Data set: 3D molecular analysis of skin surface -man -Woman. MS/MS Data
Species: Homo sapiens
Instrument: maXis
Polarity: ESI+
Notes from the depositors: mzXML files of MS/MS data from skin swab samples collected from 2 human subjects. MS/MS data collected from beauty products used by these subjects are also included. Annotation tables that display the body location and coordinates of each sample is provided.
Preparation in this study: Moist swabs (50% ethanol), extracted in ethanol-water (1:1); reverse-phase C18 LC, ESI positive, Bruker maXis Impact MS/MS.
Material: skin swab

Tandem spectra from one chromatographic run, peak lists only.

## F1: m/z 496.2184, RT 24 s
109.0298: 33 | 115.0392: 31 | 142.1872: 34 | 150.0679: 30 | 156.0732: 29 | 157.0518: 29 | 167.0735: 32 | 170.0546: 48 | 181.0471: 28 | 182.0823: 28 | 185.0842: 100 | 186.0758: 28 | 227.1003: 29 | 228.0928: 29 | 251.0884: 31 | 260.0441: 32 | 281.0987: 32 | 294.0686: 31 | 312.1182: 28 | 347.1384: 43 | 368.0741: 32 | 410.9048: 37

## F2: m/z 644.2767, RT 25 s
107.0459: 26 | 120.0811: 43 | 121.0850: 27 | 166.0834: 100 | 166.1152: 31 | 173.9914: 28 | 185.0834: 31 | 186.0784: 30 | 188.0682: 25 | 281.1108: 36 | 296.2396: 27 | 298.9794: 28 | 303.1057: 26 | 329.1182: 25 | 348.1418: 27 | 355.1954: 25 | 387.1887: 30 | 478.0172: 30 | 506.1494: 28 | 514.2499: 38 | 571.2542: 30 | 586.6105: 29

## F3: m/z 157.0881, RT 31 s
87.8696: 44 | 94.0760: 54 | 97.0664: 35 | 102.0504: 48 | 110.0817: 33 | 111.0800: 29 | 115.0498: 34 | 120.0252: 40 | 132.0809: 27 | 132.9884: 23 | 138.0128: 34 | 140.0523: 24 | 141.0480: 31 | 141.0907: 100 | 143.0785: 34 | 155.0430: 29

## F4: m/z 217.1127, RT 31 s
109.0962: 47 | 115.0541: 63 | 129.0498: 57 | 132.0994: 59 | 139.0531: 76 | 144.1091: 49 | 144.9246: 56 | 149.1574: 78 | 173.0973: 16 | 173.1261: 71 | 175.1167: 44 | 176.9387: 68 | 178.0204: 59 | 178.0496: 85 | 202.8172: 100 | 215.0126: 59

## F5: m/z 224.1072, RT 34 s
100.0717: 53 | 113.9637: 63 | 116.9880: 43 | 120.0773: 100 | 133.0412: 37 | 137.0398: 51 | 137.0654: 52 | 143.9845: 51 | 144.0394: 84 | 149.0262: 43 | 153.0496: 51 | 166.0844: 63 | 168.1116: 56 | 182.9856: 37 | 184.9805: 43 | 185.0996: 59 | 188.0300: 51 | 191.1484: 56 | 205.0909: 48 | 207.0574: 62 | 208.0658: 44 | 209.1034: 38

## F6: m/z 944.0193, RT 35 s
120.0797: 18 | 219.9846: 25 | 280.3058: 25 | 289.1543: 16 | 299.0965: 27 | 338.7995: 24 | 397.1125: 21 | 413.1791: 28 | 435.0305: 20 | 462.9051: 20 | 517.0927: 21 | 531.1528: 16 | 643.0240: 21 | 646.7943: 24 | 667.3473: 18 | 673.7221: 25 | 677.9698: 18 | 689.7158: 18 | 753.0801: 28 | 823.9803: 21 | 941.4692: 21 | 944.0087: 100

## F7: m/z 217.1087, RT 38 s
102.0626: 8 | 116.9836: 19 | 121.9671: 3 | 123.0752: 19 | 125.0547: 15 | 130.9993: 17 | 157.0819: 26 | 170.9754: 13 | 173.0452: 15 | 173.0950: 23 | 174.9722: 18 | 174.9906: 19 | 181.1223: 19 | 185.0836: 23 | 187.1308: 16 | 193.9877: 20 | 199.1131: 13 | 201.1431: 18 | 202.0784: 21 | 213.8180: 3 | 215.0187: 5 | 217.1073: 100

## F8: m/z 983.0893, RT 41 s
169.0443: 48 | 188.0680: 45 | 205.0965: 44 | 338.2242: 45 | 366.1898: 30 | 384.9987: 35 | 408.8453: 29 | 429.2298: 35 | 448.1151: 34 | 484.9206: 42 | 546.1772: 37 | 630.9033: 40 | 678.0052: 34 | 690.9124: 31 | 702.5849: 41 | 719.0544: 35 | 720.3304: 30 | 768.1674: 47 | 771.8564: 30 | 826.0257: 44 | 858.0524: 50 | 922.0251: 100

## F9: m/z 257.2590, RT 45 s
87.0246: 28 | 124.0750: 72 | 141.0550: 93 | 156.8672: 21 | 163.0742: 84 | 167.0656: 77 | 179.0761: 25 | 183.1013: 34 | 184.9994: 70 | 195.0557: 75 | 214.9833: 67 | 229.0162: 69 | 237.2233: 77 | 238.7491: 48 | 239.1482: 100 | 239.7588: 41 | 240.9004: 49 | 241.1383: 52 | 241.2465: 30 | 254.9979: 61 | 255.0773: 69

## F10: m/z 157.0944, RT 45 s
110.0670: 76 | 111.0673: 64 | 113.0561: 49 | 137.0226: 63 | 139.0249: 81 | 140.0711: 73 | 140.9557: 58 | 141.0905: 85 | 141.9546: 95 | 149.0091: 80 | 155.0699: 81 | 155.1148: 100

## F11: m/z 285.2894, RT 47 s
88.0749: 88 | 116.0681: 79 | 137.0234: 83 | 149.1281: 69 | 156.0655: 56 | 159.1436: 88 | 181.0442: 71 | 183.1012: 65 | 185.0480: 63 | 198.1086: 31 | 212.0635: 85 | 224.9892: 100 | 225.1205: 65 | 226.0531: 54 | 228.0774: 71 | 237.0730: 96 | 247.2429: 62 | 251.1322: 67 | 269.1401: 92 | 273.1677: 100 | 283.1180: 81 | 283.1413: 60

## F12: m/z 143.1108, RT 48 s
91.0488: 21 | 97.1016: 50 | 107.0808: 27 | 124.9655: 24 | 125.0612: 24 | 125.0948: 100 | 126.9691: 15 | 127.0700: 17 | 140.9486: 21 | 143.1080: 35

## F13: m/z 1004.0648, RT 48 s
160.8201: 38 | 279.1505: 53 | 295.0554: 44 | 355.1126: 36 | 498.9173: 44 | 502.1497: 50 | 505.4374: 45 | 536.9841: 34 | 674.9877: 27 | 734.5764: 46 | 803.8353: 28 | 843.7023: 30 | 845.1546: 40 | 846.9716: 45 | 910.0125: 35 | 923.0325: 29 | 940.9432: 33 | 943.9658: 56 | 944.0063: 100 | 944.2916: 47 | 944.9828: 33 | 989.1440: 39

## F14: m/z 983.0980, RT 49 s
115.0242: 29 | 293.8499: 26 | 298.3738: 23 | 300.0469: 32 | 309.1678: 20 | 355.1089: 21 | 396.9734: 21 | 400.7931: 16 | 497.8909: 28 | 540.2357: 29 | 622.7867: 20 | 677.9692: 17 | 699.9658: 17 | 789.9700: 27 | 819.8487: 32 | 869.0240: 18 | 874.4534: 19 | 922.0028: 100 | 922.0610: 26 | 923.0325: 25 | 924.0485: 16 | 975.1110: 19

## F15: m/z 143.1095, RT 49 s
81.9866: 52 | 83.9043: 49 | 97.0232: 43 | 97.9704: 39 | 99.9025: 47 | 107.0822: 100 | 117.9951: 38 | 125.0932: 45 | 125.1480: 16 | 125.9843: 35 | 126.1027: 60 | 126.9848: 35 | 127.0723: 44

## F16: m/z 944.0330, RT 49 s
144.0179: 78 | 158.9027: 94 | 181.0496: 67 | 183.1040: 71 | 270.9553: 41 | 298.8828: 10 | 423.8947: 61 | 539.9767: 73 | 541.8883: 88 | 653.0240: 82 | 671.3964: 10 | 694.9937: 61 | 703.8782: 100 | 705.4683: 73 | 725.9929: 67 | 749.8333: 53 | 757.0167: 88 | 909.1182: 71 | 934.1366: 78 | 942.2623: 49

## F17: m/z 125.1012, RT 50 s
105.0313: 42 | 107.9476: 40 | 110.0065: 65 | 113.0329: 84 | 115.0263: 100 | 123.0573: 54 | 123.0937: 68 | 123.0998: 95

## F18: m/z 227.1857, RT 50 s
109.0962: 71 | 109.1128: 78 | 117.1427: 35 | 118.0837: 91 | 118.9482: 73 | 145.8364: 75 | 151.0361: 84 | 165.1930: 69 | 174.8323: 100 | 179.9987: 53 | 181.1326: 69 | 182.0659: 80 | 183.1120: 87 | 184.1180: 93 | 186.9531: 95 | 194.1620: 76 | 207.1366: 64 | 210.1637: 65 | 216.0935: 75 | 225.1187: 95

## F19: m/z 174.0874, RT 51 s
106.9944: 41 | 134.9879: 40 | 135.9446: 36 | 137.0607: 44 | 140.0781: 47 | 141.0899: 100 | 154.0334: 10 | 154.9636: 35 | 155.0692: 39 | 155.0999: 41 | 157.1963: 14 | 158.0058: 39 | 158.1191: 38 | 159.0984: 54 | 172.0436: 41

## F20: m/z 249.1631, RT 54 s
86.0932: 51 | 115.0797: 100 | 116.1110: 38 | 117.0845: 78 | 146.0624: 62 | 174.9666: 67 | 178.1239: 93 | 190.0328: 35 | 192.0271: 58 | 192.9659: 73 | 209.0947: 84 | 210.0368: 84 | 210.9868: 56 | 211.0388: 60 | 211.9679: 69 | 212.1186: 35 | 213.0791: 80 | 228.9620: 33 | 239.0444: 56

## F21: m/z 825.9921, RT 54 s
174.0254: 100 | 204.1485: 8 | 223.0530: 13 | 409.0547: 15 | 468.1519: 53 | 470.9377: 52 | 501.1742: 62 | 523.9073: 22 | 524.8689: 38 | 534.9522: 73 | 567.8862: 35 | 574.4213: 47 | 575.2659: 28 | 578.8275: 33 | 581.9439: 45 | 635.0494: 38 | 669.0855: 82 | 688.4718: 85 | 702.9914: 58 | 737.8650: 67 | 788.5834: 85 | 822.0155: 55

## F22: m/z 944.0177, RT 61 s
201.1116: 70 | 211.0677: 67 | 257.0326: 44 | 297.9305: 66 | 299.0170: 67 | 323.1943: 61 | 356.9564: 62 | 358.9596: 70 | 422.7645: 72 | 431.0047: 57 | 434.9844: 74 | 469.9018: 72 | 536.9702: 51 | 663.9066: 59 | 682.7033: 62 | 705.8860: 52 | 718.0464: 80 | 751.0872: 100 | 754.7897: 43 | 835.1915: 79 | 838.5422: 61 | 934.1609: 44

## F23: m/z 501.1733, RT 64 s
158.9001: 92 | 186.0809: 73 | 188.0680: 87 | 193.0488: 100 | 203.0240: 96 | 205.0851: 71 | 206.1038: 98 | 228.9529: 63 | 281.9706: 81 | 296.0887: 69 | 311.0708: 71 | 331.1247: 83 | 337.0978: 73 | 340.2806: 81 | 341.0630: 63 | 347.0580: 67 | 356.9939: 94 | 389.0196: 73 | 398.9862: 67 | 434.8805: 77 | 457.3208: 73 | 498.4727: 85

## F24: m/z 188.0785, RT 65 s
105.0537: 22 | 108.9361: 21 | 115.0562: 41 | 116.0595: 24 | 117.0694: 45 | 118.0634: 100 | 129.0542: 21 | 142.0641: 24 | 143.0707: 45 | 144.0795: 23 | 145.0419: 22 | 145.1018: 25 | 146.0578: 38 | 147.9735: 24 | 148.9676: 24 | 151.0396: 21 | 153.0470: 29 | 153.1110: 26 | 155.0602: 24 | 168.9772: 21 | 170.0109: 21 | 173.0789: 31

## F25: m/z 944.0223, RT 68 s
195.0950: 53 | 283.1483: 60 | 360.8135: 11 | 414.1382: 77 | 439.0041: 60 | 464.9624: 43 | 484.8596: 58 | 510.9470: 11 | 602.8740: 62 | 632.1292: 94 | 673.9801: 70 | 682.7556: 70 | 710.4886: 68 | 737.9843: 100 | 769.1005: 81 | 781.3352: 66 | 829.9720: 85 | 885.9911: 49 | 907.8169: 30

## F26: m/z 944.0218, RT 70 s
188.0682: 85 | 188.9508: 12 | 329.3276: 100 | 369.1208: 93 | 423.1496: 15 | 501.1472: 90 | 550.9976: 93 | 564.8696: 100 | 565.0777: 67 | 603.1233: 98 | 611.9726: 55 | 701.1673: 50 | 741.1288: 28 | 766.0956: 25 | 766.4261: 17 | 768.5598: 33 | 884.0139: 90 | 914.2144: 78 | 926.4524: 73

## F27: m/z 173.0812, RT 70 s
110.9709: 47 | 114.0905: 100 | 115.0541: 48 | 115.8496: 45 | 128.9819: 52 | 139.0226: 16

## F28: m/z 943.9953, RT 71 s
146.0552: 60 | 255.0932: 68 | 311.0359: 78 | 338.9494: 72 | 351.0440: 74 | 403.1393: 84 | 558.8923: 66 | 582.8613: 50 | 615.9420: 94 | 682.9582: 32 | 711.0031: 46 | 757.6248: 70 | 768.8077: 66 | 786.5784: 60 | 925.5253: 42 | 943.9889: 100

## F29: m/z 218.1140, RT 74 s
83.8897: 43 | 109.0671: 44 | 127.0745: 46 | 127.9510: 40 | 141.0857: 65 | 150.8636: 12 | 157.0791: 43 | 165.0881: 54 | 170.1537: 41 | 174.9876: 21 | 175.9974: 74 | 181.0844: 41 | 181.1246: 66 | 183.1023: 100 | 184.1051: 58 | 185.7988: 59 | 196.0607: 35 | 201.0044: 21 | 201.9960: 65 | 203.0893: 55

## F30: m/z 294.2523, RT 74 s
92.1192: 32 | 116.1089: 52 | 142.1183: 29 | 145.9710: 44 | 154.9834: 39 | 160.1339: 82 | 181.0818: 31 | 183.0986: 100 | 203.0779: 51 | 205.0823: 44 | 211.0157: 30 | 220.1084: 37 | 222.0525: 46 | 237.1129: 42 | 250.0517: 39 | 251.2237: 39 | 265.0810: 41 | 275.1548: 44 | 276.0932: 36 | 279.2270: 35 | 290.0245: 47 | 294.2492: 31

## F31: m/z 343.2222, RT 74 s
111.0401: 15 | 146.9923: 21 | 163.0717: 11 | 181.0791: 20 | 183.1000: 100 | 184.0937: 12 | 184.1207: 18 | 185.1104: 21 | 214.0301: 18 | 223.0649: 26 | 224.0946: 23 | 256.9593: 27 | 264.1065: 25 | 280.1290: 3 | 281.0190: 24 | 283.0880: 26 | 315.7604: 24 | 317.1128: 30 | 327.2000: 20

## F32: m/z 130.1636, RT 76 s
83.9909: 4 | 91.0317: 38 | 100.0299: 27 | 101.0536: 26 | 105.0333: 38 | 109.0421: 36 | 110.0190: 15 | 110.9751: 41 | 112.0385: 23 | 113.0646: 18 | 114.9667: 33 | 117.0566: 31 | 130.1601: 100

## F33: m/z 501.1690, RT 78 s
153.0544: 73 | 183.1040: 71 | 196.8753: 63 | 205.1031: 85 | 220.0346: 100 | 223.0739: 78 | 245.0667: 71 | 251.1102: 90 | 252.0319: 90 | 311.9913: 59 | 314.0864: 80 | 337.2003: 78 | 343.1198: 68 | 348.1379: 76 | 379.0088: 68 | 388.0587: 71 | 413.1343: 61 | 413.2490: 58 | 429.8982: 73 | 447.0712: 58 | 473.9832: 100 | 499.4065: 63

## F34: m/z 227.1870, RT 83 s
105.0295: 29 | 113.9615: 12 | 114.0892: 47 | 116.0671: 42 | 122.1076: 45 | 123.8622: 20 | 125.1146: 41 | 139.1093: 34 | 151.0445: 38 | 155.0329: 39 | 167.9748: 20 | 170.0836: 10 | 183.1062: 41 | 183.8776: 20 | 186.9561: 36 | 198.9302: 16 | 199.0116: 52 | 209.0802: 47 | 211.0966: 41 | 221.0246: 35 | 225.0698: 28 | 225.1077: 100

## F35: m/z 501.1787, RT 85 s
153.9743: 74 | 183.0933: 91 | 195.0783: 70 | 232.9119: 70 | 296.1162: 63 | 303.1161: 35 | 318.3225: 13 | 407.9649: 100 | 410.0296: 50 | 413.2437: 83 | 416.1252: 74 | 429.4569: 13 | 455.3145: 80 | 481.2991: 48

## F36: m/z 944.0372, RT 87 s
308.0771: 56 | 478.9486: 39 | 481.0633: 57 | 501.1470: 55 | 501.1826: 100 | 510.8120: 16 | 511.8785: 38 | 602.0532: 35 | 683.8376: 31 | 691.2111: 48 | 743.1183: 57 | 748.8040: 45 | 753.1779: 48 | 764.7354: 47 | 766.3708: 8 | 789.0197: 34 | 790.9886: 53 | 825.1285: 61 | 932.5925: 36

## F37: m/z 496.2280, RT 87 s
153.0545: 46 | 167.0630: 33 | 169.0936: 42 | 185.0808: 100 | 186.0840: 27 | 187.0896: 31 | 209.0832: 38 | 213.0443: 31 | 226.8709: 34 | 241.0178: 35 | 273.8821: 31 | 281.0959: 32 | 285.0872: 28 | 296.1436: 33 | 305.0873: 38 | 311.1131: 35 | 335.0148: 37 | 336.1085: 27 | 337.0944: 34 | 346.0135: 25 | 383.0880: 35 | 452.1266: 35

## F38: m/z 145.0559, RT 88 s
91.0583: 21 | 97.0997: 18 | 107.0823: 27 | 110.9749: 19 | 115.0327: 22 | 116.8994: 10 | 117.0544: 14 | 125.0936: 75 | 125.8816: 4 | 126.8279: 7 | 127.0341: 11 | 131.1449: 8 | 132.9149: 12 | 143.1056: 100

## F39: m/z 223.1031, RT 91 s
137.0585: 53 | 141.9523: 100 | 141.9572: 58 | 142.0144: 46 | 162.1049: 60 | 167.1094: 41 | 173.0136: 57 | 174.9878: 49 | 179.0496: 43 | 182.9883: 39 | 183.0906: 47 | 183.9696: 73 | 184.9670: 46 | 185.0482: 46 | 186.1191: 44 | 187.1006: 40 | 189.1325: 72 | 192.1320: 70 | 197.0067: 57 | 200.0970: 41 | 221.0772: 49 | 221.1609: 49

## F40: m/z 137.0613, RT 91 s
96.9547: 42 | 98.0592: 37 | 111.0800: 30 | 113.9616: 35 | 118.0708: 45 | 119.0460: 49 | 121.0434: 41 | 135.1245: 44 | 137.0600: 100

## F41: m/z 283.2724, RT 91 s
90.0811: 95 | 119.0807: 69 | 131.0037: 52 | 131.9599: 41 | 165.1650: 67 | 203.1093: 79 | 208.9625: 17 | 209.1984: 100 | 215.1994: 71 | 223.0948: 74 | 225.1119: 67 | 235.1070: 53 | 262.9888: 60 | 265.0682: 65 | 265.1557: 57 | 265.2529: 45 | 267.1167: 67 | 281.0626: 72

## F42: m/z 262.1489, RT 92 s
125.0991: 85 | 133.1124: 87 | 153.0939: 54 | 155.1124: 73 | 157.9684: 100 | 173.0057: 83 | 196.0023: 31 | 199.1185: 98 | 200.1139: 87 | 203.0639: 75 | 205.0312: 90 | 205.0739: 52 | 207.0995: 96 | 210.0860: 42 | 210.1841: 27 | 212.9543: 44 | 214.0914: 71 | 225.0222: 94 | 243.1731: 65 | 245.0762: 62 | 245.1229: 87 | 259.0949: 71

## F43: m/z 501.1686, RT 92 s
149.0262: 35 | 181.0818: 27 | 261.1427: 27 | 282.1245: 34 | 295.1889: 18 | 296.9970: 16 | 299.1514: 29 | 311.1553: 29 | 339.0631: 15 | 341.2434: 25 | 373.1272: 14 | 414.2557: 25 | 501.1624: 100

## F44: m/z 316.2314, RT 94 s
114.0890: 90 | 142.1230: 100 | 149.0504: 80 | 178.0575: 75 | 197.0875: 47 | 215.1350: 65 | 216.1228: 71 | 223.0946: 71 | 224.0409: 59 | 224.9504: 67 | 226.9427: 55 | 227.0927: 94 | 232.0014: 57 | 233.2243: 82 | 235.0854: 61 | 251.0881: 88 | 263.0854: 98 | 281.1065: 94 | 282.6896: 57 | 284.7310: 33 | 299.0204: 69 | 301.0958: 61

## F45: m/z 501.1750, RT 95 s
114.0465: 81 | 155.0651: 87 | 183.1035: 92 | 230.0412: 71 | 236.0047: 71 | 279.1105: 73 | 281.0356: 67 | 298.1331: 83 | 301.1544: 60 | 313.0677: 63 | 321.0194: 75 | 339.1801: 67 | 343.1169: 73 | 365.0101: 75 | 373.1269: 92 | 376.9115: 63 | 405.1796: 73 | 409.1512: 87 | 441.0612: 75 | 444.2770: 65 | 465.0779: 100 | 498.2682: 62

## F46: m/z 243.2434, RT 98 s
114.0934: 38 | 137.0538: 29 | 142.9833: 27 | 144.8647: 29 | 162.1176: 42 | 170.9595: 31 | 170.9803: 29 | 181.0872: 28 | 183.1004: 100 | 189.0028: 30 | 189.1341: 42 | 200.0435: 34 | 207.1396: 31 | 215.0651: 41 | 221.0721: 38 | 224.0858: 24 | 225.1178: 36 | 226.1551: 29 | 227.0898: 42 | 229.0735: 29 | 241.1322: 43 | 241.1971: 29

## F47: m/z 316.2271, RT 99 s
136.0538: 82 | 149.0724: 76 | 153.0570: 76 | 157.0867: 73 | 176.0820: 69 | 197.0709: 71 | 216.1142: 67 | 223.1334: 60 | 227.0029: 60 | 227.0898: 64 | 227.9694: 82 | 228.0986: 67 | 237.9443: 82 | 253.2563: 73 | 256.2390: 84 | 257.2881: 100 | 281.0959: 69 | 297.1206: 65 | 299.0516: 73 | 300.1540: 93 | 300.2574: 84 | 301.1582: 67

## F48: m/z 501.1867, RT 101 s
132.9998: 78 | 178.1823: 80 | 239.1244: 84 | 242.9837: 94 | 248.0447: 65 | 249.1147: 100 | 251.7382: 65 | 257.0614: 94 | 257.1348: 80 | 265.0713: 67 | 288.0823: 71 | 299.0859: 57 | 303.1333: 90 | 319.1183: 80 | 327.8627: 82 | 330.2418: 63 | 352.1150: 92 | 450.0765: 69 | 455.9261: 69 | 471.1149: 65 | 472.1133: 61 | 493.1110: 90

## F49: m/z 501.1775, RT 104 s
137.0572: 100 | 182.0901: 67 | 264.0031: 69 | 265.0616: 58 | 282.3451: 38 | 301.0752: 36 | 304.1494: 44 | 336.7364: 52 | 350.1944: 83 | 355.2162: 19 | 357.8971: 9 | 360.1295: 33 | 361.9484: 48 | 373.1387: 58 | 390.0725: 52 | 407.0769: 89 | 411.2031: 47 | 432.8329: 50 | 439.0367: 42 | 456.1599: 52 | 495.8371: 39 | 498.1398: 14

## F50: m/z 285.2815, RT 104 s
91.0109: 72 | 125.0590: 69 | 147.0768: 79 | 149.1331: 69 | 170.0525: 69 | 191.0108: 71 | 191.9692: 86 | 215.1993: 76 | 219.0173: 67 | 223.0991: 72 | 223.2077: 98 | 225.0968: 79 | 225.2102: 74 | 239.0168: 84 | 240.9962: 95 | 244.1796: 91 | 249.1210: 81 | 259.0051: 81 | 283.0914: 100 | 283.1404: 71 | 283.1650: 88 | 283.2731: 78

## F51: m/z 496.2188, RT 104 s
133.0457: 42 | 153.0569: 32 | 154.0705: 55 | 155.0677: 41 | 170.0577: 39 | 183.0367: 46 | 185.0801: 100 | 209.0852: 43 | 225.1117: 50 | 227.0927: 36 | 286.8137: 45 | 290.0482: 38 | 293.0965: 42 | 300.1125: 39 | 309.0105: 43 | 311.1061: 41 | 317.1270: 42 | 347.1249: 35 | 357.1107: 45 | 359.9860: 41 | 475.0974: 34 | 494.4554: 54

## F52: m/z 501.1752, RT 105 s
127.9870: 87 | 147.9639: 63 | 181.0852: 87 | 182.0875: 77 | 197.0820: 73 | 212.1012: 62 | 225.1057: 68 | 226.1670: 87 | 267.0872: 57 | 277.0431: 75 | 286.1198: 73 | 297.1273: 80 | 297.2426: 77 | 304.1286: 62 | 321.9902: 78 | 323.1090: 82 | 342.1630: 100 | 363.0359: 62 | 365.8397: 67 | 409.0508: 63 | 437.3245: 68 | 483.3445: 92

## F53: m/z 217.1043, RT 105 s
95.0825: 45 | 99.0450: 49 | 107.0459: 31 | 110.9772: 34 | 115.0541: 47 | 125.0598: 28 | 143.0618: 20 | 144.0750: 68 | 155.0702: 49 | 156.0705: 29 | 165.0933: 72 | 171.0141: 34 | 171.8401: 47 | 175.0693: 38 | 175.9657: 31 | 183.1032: 58 | 199.0510: 33 | 199.1353: 40 | 200.0828: 32 | 201.1173: 34 | 212.9397: 20 | 217.1031: 100

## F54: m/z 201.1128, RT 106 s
89.9394: 96 | 92.8715: 48 | 129.9761: 23 | 151.9779: 92 | 158.9504: 63 | 183.1017: 98 | 199.0937: 89 | 201.1117: 100

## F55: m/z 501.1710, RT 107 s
102.9308: 11 | 183.0958: 68 | 208.0053: 100 | 223.0857: 57 | 302.1707: 70 | 303.1228: 73 | 312.1071: 84 | 326.6745: 70 | 329.0420: 61 | 343.1243: 73 | 369.1166: 82 | 385.1237: 43 | 420.1374: 89 | 425.0714: 61 | 459.2039: 64 | 463.1615: 41 | 486.2626: 38 | 491.7726: 38 | 495.5311: 29 | 495.8945: 54 | 497.9974: 23 | 499.1777: 91

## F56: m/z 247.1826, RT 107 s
125.0611: 22 | 141.0573: 54 | 144.8598: 8 | 162.1149: 100 | 186.0456: 41 | 187.0568: 97 | 187.0978: 81 | 202.9588: 61 | 204.1655: 53 | 205.8696: 32 | 211.0995: 56 | 211.1689: 92 | 213.1081: 88 | 232.0954: 58 | 232.9542: 36 | 233.0666: 100 | 237.0423: 41 | 244.8485: 75 | 245.1071: 61

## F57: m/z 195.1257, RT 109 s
111.0422: 43 | 128.9864: 17 | 136.0699: 23 | 137.0584: 30 | 138.0691: 41 | 150.9883: 33 | 154.9757: 42 | 167.0707: 43 | 174.0385: 48 | 174.1436: 16 | 174.9903: 52 | 177.0948: 39 | 179.0867: 41 | 192.9991: 100 | 193.1595: 41 | 193.1982: 17

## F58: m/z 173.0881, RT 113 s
111.0381: 81 | 113.0944: 67 | 114.0913: 88 | 128.0705: 88 | 129.0363: 82 | 131.9989: 54 | 141.0883: 61 | 143.0334: 100 | 152.9685: 81 | 155.0654: 67 | 155.0852: 95 | 155.1022: 74 | 157.0993: 82 | 158.0011: 70 | 160.0565: 97 | 171.1080: 88

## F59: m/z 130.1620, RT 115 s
101.8876: 4 | 111.0401: 12 | 113.9658: 13 | 130.1584: 100

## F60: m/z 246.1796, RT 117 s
107.0871: 80 | 109.0629: 77 | 118.8614: 55 | 123.0396: 58 | 139.1141: 90 | 146.9778: 88 | 165.0882: 65 | 173.9336: 93 | 186.1082: 72 | 188.0681: 67 | 202.0271: 63 | 204.1145: 85 | 204.9285: 60 | 206.0468: 60 | 208.1490: 98 | 209.1523: 75 | 210.1493: 57 | 211.8550: 100 | 224.2049: 57 | 227.1078: 62 | 241.0085: 72 | 244.0420: 72
